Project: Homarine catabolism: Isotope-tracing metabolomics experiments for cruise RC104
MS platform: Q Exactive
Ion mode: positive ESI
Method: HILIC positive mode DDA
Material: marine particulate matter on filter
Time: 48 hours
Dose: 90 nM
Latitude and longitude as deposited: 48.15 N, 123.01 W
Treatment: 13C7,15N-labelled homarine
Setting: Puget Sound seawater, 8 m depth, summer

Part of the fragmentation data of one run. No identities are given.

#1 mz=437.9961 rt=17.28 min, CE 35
[
274.960,100
89.060,46
141.114,42
250.911,41
50.897,41
267.812,40
196.057,39
]

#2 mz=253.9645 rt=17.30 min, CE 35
[
230.949,100
212.938,100
248.947,20
253.964,16
220.246,10
184.814,5
78.912,4
79.091,4
137.903,4
61.958,4
]

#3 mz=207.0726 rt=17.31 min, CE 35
[
143.030,100
100.025,45
161.041,43
202.023,39
166.046,35
118.035,25
104.056,23
120.015,21
122.067,15
65.036,13
203.762,13
201.985,13
]

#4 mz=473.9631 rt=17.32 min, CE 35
[
272.946,100
290.957,77
377.792,62
319.726,61
305.070,59
426.943,56
224.113,54
313.330,54
220.789,52
116.988,51
84.105,48
]

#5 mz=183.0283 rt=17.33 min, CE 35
[
155.007,100
136.996,80
178.023,58
160.012,36
154.010,5
183.028,5
136.000,5
118.986,4
135.992,3
]

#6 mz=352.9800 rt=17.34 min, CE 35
[
216.005,100
234.016,92
211.000,89
192.990,86
239.021,40
67.096,27
]

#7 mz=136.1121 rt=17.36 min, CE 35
[
136.112,100
121.088,1
]

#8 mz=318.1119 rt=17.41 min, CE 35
[
313.106,100
295.096,78
290.090,73
248.044,44
318.112,25
254.033,25
288.075,17
270.065,16
272.080,14
230.033,14
289.924,12
272.044,11
294.926,11
219.017,11
268.049,9
286.059,6
312.903,6
313.086,5
201.007,5
293.080,5
146.066,4
128.056,4
307.934,3
277.049,3
]

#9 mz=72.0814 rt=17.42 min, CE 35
[
72.081,100
55.055,14
57.058,4
]

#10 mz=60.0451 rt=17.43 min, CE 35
[
60.045,100
60.064,35
]

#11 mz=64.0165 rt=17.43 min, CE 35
[
56.407,100
62.098,95
54.564,92
62.329,91
51.717,85
]

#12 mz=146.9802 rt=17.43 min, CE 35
[
123.965,100
146.980,20
64.928,11
120.897,4
]

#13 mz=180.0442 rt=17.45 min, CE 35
[
56.966,100
134.013,97
116.002,93
97.992,44
152.023,26
157.028,15
139.018,11
153.010,8
134.999,7
174.992,6
176.026,5
74.976,4
158.015,4
]

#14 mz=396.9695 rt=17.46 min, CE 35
[
219.209,100
211.000,76
216.005,65
219.222,65
192.990,61
378.942,49
388.793,42
234.016,42
102.895,39
203.777,38
106.874,34
]

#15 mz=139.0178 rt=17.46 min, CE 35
[
56.966,100
97.992,12
116.002,10
135.924,5
134.013,5
88.098,5
99.138,4
]

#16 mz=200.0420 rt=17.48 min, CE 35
[
177.027,100
154.010,77
136.000,58
159.016,57
194.925,26
134.999,16
200.042,16
152.974,16
176.981,15
113.107,11
176.989,11
153.010,10
134.964,9
167.869,9
116.002,9
182.032,8
176.025,8
194.987,8
182.057,8
177.973,7
176.952,7
134.013,7
128.088,6
127.093,6
60.080,6
]

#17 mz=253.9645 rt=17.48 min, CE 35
[
212.938,100
230.949,87
253.964,22
248.946,16
78.916,4
82.916,3
124.163,3
149.943,3
195.029,3
209.184,3
210.168,3
]

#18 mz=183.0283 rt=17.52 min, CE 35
[
155.007,100
136.996,77
178.023,56
160.012,33
183.028,5
136.000,5
154.010,5
110.071,3
]

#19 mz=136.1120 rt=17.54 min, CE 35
[
136.112,100
121.089,1
]

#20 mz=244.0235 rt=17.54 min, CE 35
[
197.992,100
179.981,43
100.025,35
118.035,28
221.008,21
202.997,18
238.973,7
215.956,7
233.967,7
216.839,7
238.935,4
82.014,4
244.023,4
]

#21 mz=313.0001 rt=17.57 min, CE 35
[
176.025,100
91.055,94
158.015,51
149.023,45
134.999,39
199.041,37
181.031,34
289.941,30
153.009,29
220.022,27
286.907,15
307.938,15
289.925,15
193.133,13
169.808,12
203.823,11
78.932,11
266.922,11
77.998,10
215.971,10
252.137,10
]

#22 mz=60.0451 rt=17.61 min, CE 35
[
60.045,100
60.064,29
]

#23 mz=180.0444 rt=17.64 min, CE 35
[
134.013,100
56.966,99
116.002,80
97.992,55
152.023,20
157.028,17
153.009,14
134.999,13
139.018,11
174.992,6
176.026,5
156.981,4
174.984,4
158.015,4
74.976,3
]

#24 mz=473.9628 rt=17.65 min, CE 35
[
214.274,100
214.261,62
272.946,26
290.957,21
295.963,12
246.812,12
130.897,11
52.026,10
]

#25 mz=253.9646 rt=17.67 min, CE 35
[
230.949,100
212.938,88
248.947,24
253.965,20
158.981,4
106.117,3
98.962,3
]

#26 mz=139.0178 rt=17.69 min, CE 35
[
56.966,100
97.992,19
116.002,11
79.093,5
130.873,5
58.936,4
81.929,4
]

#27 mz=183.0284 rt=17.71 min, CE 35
[
155.007,100
136.996,79
178.023,55
160.012,31
183.028,5
154.010,5
136.000,5
118.986,4
110.071,3
]

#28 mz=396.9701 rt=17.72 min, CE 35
[
214.863,100
192.989,40
214.850,28
234.016,20
216.006,19
211.000,17
239.021,14
114.877,14
332.922,12
374.385,11
80.927,10
]

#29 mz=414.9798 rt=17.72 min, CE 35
[
119.086,100
85.687,41
227.008,39
69.406,37
95.501,37
73.225,35
107.271,34
64.165,34
97.779,34
101.642,33
207.033,33
183.693,32
57.591,31
86.550,30
]

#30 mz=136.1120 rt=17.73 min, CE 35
[
136.112,100
121.089,2
]
